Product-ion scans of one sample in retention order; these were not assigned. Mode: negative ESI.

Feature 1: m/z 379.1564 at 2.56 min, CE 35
strong (>30%): 379.156 174.955 146.960 116.928
medium (5-30%): 361.145 293.179 242.942 208.881 100.933 99.925
weak (<5%): 116.107

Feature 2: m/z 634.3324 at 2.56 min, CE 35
strong (>30%): 283.263 112.985
medium (5-30%): 517.814 390.750 327.747 312.914 285.842 281.020 136.997 125.930

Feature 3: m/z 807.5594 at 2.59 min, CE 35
strong (>30%): 807.561 125.096
medium (5-30%): 789.551 771.543 761.422 629.517 629.322 499.364 482.456 325.171 299.025 281.247 261.133 255.232 253.215 225.006 187.096 165.040

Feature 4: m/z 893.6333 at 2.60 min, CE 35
strong (>30%): 893.630
medium (5-30%): 781.038 581.403 452.806 355.968 329.230 281.247 225.112 181.122 168.133 167.090 125.096
weak (<5%): 717.637 171.999 128.905 127.165 124.081 113.153

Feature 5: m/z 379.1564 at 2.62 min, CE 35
strong (>30%): 379.157 174.955 146.960
medium (5-30%): 316.193 242.943 195.031 154.896 123.027 116.928 100.933 99.925

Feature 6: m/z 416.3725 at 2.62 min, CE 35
strong (>30%): 370.295 84.008
medium (5-30%): 291.039 234.117 204.120 189.029 171.803 128.969 123.034 73.929 73.926

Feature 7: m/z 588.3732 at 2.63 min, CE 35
strong (>30%): 519.849 346.872 290.294 256.029 170.079 113.921 78.956

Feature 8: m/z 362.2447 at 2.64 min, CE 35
strong (>30%): 173.405 147.318 147.307
medium (5-30%): 304.824 189.323 167.961 160.114 147.337 147.327 147.299 147.289 147.280 111.700 100.776

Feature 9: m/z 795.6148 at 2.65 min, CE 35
strong (>30%): 419.351
medium (5-30%): 489.392 486.798 418.662 392.875 323.151 281.247 180.976 163.067
weak (<5%): 158.974 134.848 125.096 118.108 113.070 113.024 113.007 106.892

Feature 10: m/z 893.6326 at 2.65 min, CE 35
strong (>30%): 893.626
medium (5-30%): 799.873 643.009 636.847 537.119 502.007 419.672 283.262 256.256 229.779 174.842 150.045 142.178 127.125 121.071 101.990
weak (<5%): 98.113

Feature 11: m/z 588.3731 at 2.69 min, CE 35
strong (>30%): 448.301 220.878 128.876 83.930

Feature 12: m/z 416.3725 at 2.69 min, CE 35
strong (>30%): 370.295 84.008
medium (5-30%): 401.118 345.886 282.729 279.107 189.228

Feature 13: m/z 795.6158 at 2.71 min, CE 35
strong (>30%): 777.547 419.350
medium (5-30%): 586.284 430.317 427.121 378.859 333.894 330.291 265.124 255.231 186.035 184.945 136.047 130.879 128.004 112.985

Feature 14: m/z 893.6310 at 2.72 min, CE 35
strong (>30%): 893.629
medium (5-30%): 755.987 555.848 526.979 484.253 281.247 193.038 137.038 114.100 102.957

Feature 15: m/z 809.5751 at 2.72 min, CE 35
strong (>30%): 809.575
medium (5-30%): 497.343 281.247 255.231 125.096
weak (<5%): 806.182 752.841 631.323 570.330 374.387 329.232 292.204 281.701 204.971 187.096 171.101 170.968 97.065

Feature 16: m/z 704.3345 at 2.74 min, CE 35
strong (>30%): 280.113 226.139 223.822 219.876 114.911 112.986 110.088

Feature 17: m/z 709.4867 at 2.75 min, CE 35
strong (>30%): 709.492 125.097
medium (5-30%): 690.480 283.832 255.233 241.741 218.133 199.238 172.080 112.986 91.859 85.994

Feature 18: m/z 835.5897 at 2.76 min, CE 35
strong (>30%): 573.363 541.373 539.357 329.233 297.242 295.227 281.247 255.231 187.096 125.096
medium (5-30%): 819.607 513.313 466.834 455.247 454.694 388.178 261.133 229.143

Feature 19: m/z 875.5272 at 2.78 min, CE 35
strong (>30%): 875.526
medium (5-30%): 824.542 618.092 583.445 423.109 314.053 281.246 225.112 155.090 109.056 99.872

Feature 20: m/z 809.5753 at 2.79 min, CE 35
strong (>30%): 809.574
medium (5-30%): 281.247 255.231 125.096
weak (<5%): 655.765 499.361 496.941 495.929 380.772 243.122 201.026 185.117 127.935 122.873 122.091 102.956 97.065 96.941

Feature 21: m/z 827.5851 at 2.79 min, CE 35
strong (>30%): 827.585 809.575 499.362 255.232 187.096 125.096
medium (5-30%): 764.735 709.489 653.461 571.347 416.748 415.235 365.309 327.216 261.133 243.122 209.117 171.102

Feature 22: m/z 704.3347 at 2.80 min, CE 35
strong (>30%): 112.986
medium (5-30%): 180.973
weak (<5%): 630.713 508.340 487.210 418.699 283.264

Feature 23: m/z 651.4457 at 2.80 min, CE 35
strong (>30%): 499.363 255.232 187.096 171.102 125.096
medium (5-30%): 415.233 288.941 271.054 261.133 218.055 169.032

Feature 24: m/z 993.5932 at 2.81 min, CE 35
strong (>30%): 395.242
medium (5-30%): 799.083 470.010 406.660 293.043 267.871 261.907 228.272 193.147 178.132 139.111 112.868

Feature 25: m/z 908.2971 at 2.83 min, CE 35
strong (>30%): 890.839 753.552 577.179 373.886 309.843 281.950 255.232 248.958 200.248 163.072 148.855 135.155 120.840 118.864 112.985 110.116

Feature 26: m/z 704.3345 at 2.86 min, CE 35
strong (>30%): 112.986
medium (5-30%): 697.963 693.298 692.457 676.568 563.836 489.543 464.954 409.745 407.360 191.199 180.973 87.078
weak (<5%): 384.769 341.877 184.074 168.136 121.960

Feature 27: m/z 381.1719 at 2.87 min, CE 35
strong (>30%): 381.172 116.928
medium (5-30%): 281.247 100.933 99.925
weak (<5%): 363.162 337.183 319.172 115.920 84.938

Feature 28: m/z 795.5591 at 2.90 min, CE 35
strong (>30%): 779.562 764.343 666.470 637.355 281.246 255.231 242.139 228.026 217.880 214.129 173.081 173.045 141.895
medium (5-30%): 129.066 102.951

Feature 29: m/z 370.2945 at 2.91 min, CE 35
strong (>30%): 370.294 326.088 173.194

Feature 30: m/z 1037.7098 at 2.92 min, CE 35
strong (>30%): 976.509 887.096 706.223 621.657 589.886 380.236 374.760 374.730 314.798 295.226 293.209 288.882 283.833 187.168 171.101 166.150 144.121 143.062

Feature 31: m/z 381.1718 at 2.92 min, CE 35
strong (>30%): 381.172 116.928
medium (5-30%): 115.920 100.933 99.925
weak (<5%): 369.171 351.161 337.182 319.172 84.938

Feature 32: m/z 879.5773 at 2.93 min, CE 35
strong (>30%): 820.569 812.595 329.231 255.231
medium (5-30%): 351.832 320.288 293.212 279.140 256.993 166.915 141.132 125.096 117.840 108.977

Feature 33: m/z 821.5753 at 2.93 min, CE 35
strong (>30%): 805.580 281.247 255.232 253.216 158.974 155.107 125.096 100.933
medium (5-30%): 572.364 507.292 414.032 248.889 182.778 161.084 144.883 115.920 113.035 106.966

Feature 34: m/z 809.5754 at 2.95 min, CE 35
strong (>30%): 329.232 255.231 187.096 125.096
medium (5-30%): 573.362 499.362 474.014 355.939 337.739 334.734 281.246 261.133 227.200 201.252 187.059 159.982 144.133 111.081

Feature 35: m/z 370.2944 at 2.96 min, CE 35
strong (>30%): 240.100 177.130 147.914 117.859 101.996

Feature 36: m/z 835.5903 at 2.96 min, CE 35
strong (>30%): 835.590
medium (5-30%): 817.575 679.475 525.377 327.215 281.247 261.133 187.096 125.096
weak (<5%): 735.505 553.336 453.096 309.204 295.226 255.231 243.123 185.117 171.101

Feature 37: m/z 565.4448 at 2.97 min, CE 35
strong (>30%): 565.444 430.164 311.222 215.907 150.014

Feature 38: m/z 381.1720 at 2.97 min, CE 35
strong (>30%): 381.172 116.928
medium (5-30%): 350.805 100.933 99.925 84.938
weak (<5%): 311.685 286.179 211.861 188.873 156.153 117.097 115.920 110.996 82.085 72.983

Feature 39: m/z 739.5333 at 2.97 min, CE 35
strong (>30%): 739.531 679.475 525.377 399.414 281.247 255.231 125.096
medium (5-30%): 388.068 300.103 157.083 137.127 132.079 106.946 105.118 87.995

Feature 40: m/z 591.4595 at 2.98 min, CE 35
strong (>30%): 591.460 173.406
medium (5-30%): 553.428 377.079 316.762 311.221 287.818 229.239 206.005

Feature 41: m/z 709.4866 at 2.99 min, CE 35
strong (>30%): 645.466 570.026 372.940 281.248 279.233 209.206 208.042 151.148 122.944 118.017 94.984 93.064

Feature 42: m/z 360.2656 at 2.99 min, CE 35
strong (>30%): 335.825 177.073 148.853 63.888

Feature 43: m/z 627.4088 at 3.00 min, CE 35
strong (>30%): 358.993 281.247 190.826 170.110 158.975 143.904 108.130

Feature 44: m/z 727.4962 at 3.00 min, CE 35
strong (>30%): 668.499 467.693 452.792 407.673 338.227 281.248 273.709 218.914 147.057 103.089

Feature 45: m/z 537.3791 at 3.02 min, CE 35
strong (>30%): 491.193 484.828 439.252 359.096 298.277 74.108 72.993

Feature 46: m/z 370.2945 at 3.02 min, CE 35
strong (>30%): 135.839 112.985 72.881

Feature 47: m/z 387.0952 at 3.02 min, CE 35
strong (>30%): 357.747 354.675 339.707 228.929 127.945 118.117 70.882

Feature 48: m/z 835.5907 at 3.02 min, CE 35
strong (>30%): 835.591 281.247
medium (5-30%): 817.577 775.530 565.143 553.333 525.378 417.086 309.205 295.226 261.132 255.231 187.096 125.096
weak (<5%): 679.488 367.337 263.727 185.118

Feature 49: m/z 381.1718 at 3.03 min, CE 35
strong (>30%): 381.173 116.928
medium (5-30%): 359.977 284.868 201.172 199.211 195.884 103.033 70.911 65.986

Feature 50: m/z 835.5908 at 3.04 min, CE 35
strong (>30%): 525.377 329.231 281.247 255.231 187.096 125.096
medium (5-30%): 676.811 603.810 452.164 417.978 297.240 270.764 225.023 178.798 171.102 169.123 128.095 93.070

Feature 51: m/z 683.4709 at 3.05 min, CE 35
strong (>30%): 635.431 596.650 507.322 255.232 253.215 163.001

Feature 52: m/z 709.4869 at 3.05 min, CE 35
strong (>30%): 281.249 279.233
medium (5-30%): 312.268 289.181 248.965 178.149 142.993 125.872 98.865 84.008

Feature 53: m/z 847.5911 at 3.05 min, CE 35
strong (>30%): 847.592 829.578
medium (5-30%): 696.343 500.495 331.102 293.210 281.247 255.232 253.216 197.118 179.107 125.097 123.915 123.873 100.933 98.135

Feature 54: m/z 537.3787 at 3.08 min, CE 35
strong (>30%): 491.196 359.096 226.235 79.963

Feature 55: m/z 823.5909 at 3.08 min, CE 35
strong (>30%): 823.590
medium (5-30%): 805.578 787.632 773.624 601.167 599.354 281.246 255.232 248.800 245.060 220.849 158.974 155.107 125.097 115.920 100.933
weak (<5%): 154.803 130.934

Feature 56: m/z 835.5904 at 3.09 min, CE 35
strong (>30%): 835.591
medium (5-30%): 817.582 775.528 564.408 525.376 524.353 327.216 295.227 293.211 281.247 255.231 187.097 185.117 125.096
weak (<5%): 505.462 387.171 211.765 150.831

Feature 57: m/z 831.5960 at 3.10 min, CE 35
strong (>30%): 831.593
medium (5-30%): 593.367 584.256 553.370 401.406 295.226 281.247 255.231 197.117 179.106
weak (<5%): 263.762 260.326 260.039 247.924 196.892 189.037 168.874 106.977

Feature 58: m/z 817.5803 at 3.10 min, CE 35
strong (>30%): 817.580 125.096
medium (5-30%): 810.586 799.571 581.167 553.334 537.930 525.377 492.694 295.227 282.967 281.248 261.133 223.957 209.117 199.257 187.097 100.933

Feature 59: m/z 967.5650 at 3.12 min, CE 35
strong (>30%): 848.252 843.882 655.418 399.234 287.195 206.038 196.164 144.879 112.985 106.020
medium (5-30%): 106.968

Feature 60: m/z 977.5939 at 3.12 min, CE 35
strong (>30%): 655.419
medium (5-30%): 761.566 536.373 437.253 406.371 241.980 227.159 173.196 166.145 118.963 103.053 98.087

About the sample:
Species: Homo sapiens
Instrument: Obitrap ID-X Tribrid
Material: tibial bone
Decomposition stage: Skeletonised
Clinical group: deceased body donor
Time: 872 days post-mortem
Method: HILIC, negative ESI, metabolomics
Data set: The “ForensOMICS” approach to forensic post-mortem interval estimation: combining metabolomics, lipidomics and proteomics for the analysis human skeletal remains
